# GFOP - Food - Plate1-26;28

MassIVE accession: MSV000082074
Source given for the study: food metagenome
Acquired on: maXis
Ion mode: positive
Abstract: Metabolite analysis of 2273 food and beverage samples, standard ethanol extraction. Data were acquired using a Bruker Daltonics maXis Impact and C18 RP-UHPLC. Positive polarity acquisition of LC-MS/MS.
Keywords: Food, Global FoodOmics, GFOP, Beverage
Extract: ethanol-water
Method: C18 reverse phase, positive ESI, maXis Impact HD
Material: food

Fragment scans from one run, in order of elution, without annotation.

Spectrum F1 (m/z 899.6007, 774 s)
899.601:100 311.299:6

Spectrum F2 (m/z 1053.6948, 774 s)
1053.693:100 311.298:6

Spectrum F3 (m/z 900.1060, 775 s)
900.105:100 311.296:7 898.605:2

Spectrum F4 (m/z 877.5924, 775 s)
877.591:100 311.299:5 312.301:2

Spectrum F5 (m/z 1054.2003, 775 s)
1054.194:100 311.297:4 1010.142:2

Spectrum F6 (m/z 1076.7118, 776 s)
1076.713:100 311.294:6

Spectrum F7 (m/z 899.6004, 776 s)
899.602:100 311.296:6 312.298:1

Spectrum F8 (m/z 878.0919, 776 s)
878.090:100 311.296:5 312.302:1

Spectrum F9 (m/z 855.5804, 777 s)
855.576:100 311.296:7 852.549:1 312.303:1 851.686:1 852.248:1 852.914:1 853.568:1 853.001:1

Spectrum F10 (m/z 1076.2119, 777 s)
1076.207:100 311.296:4 988.174:2

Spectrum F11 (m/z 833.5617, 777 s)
833.563:100 311.299:8 312.299:2 184.074:2 831.805:1

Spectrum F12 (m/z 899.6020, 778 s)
899.603:100 311.296:6 312.300:2
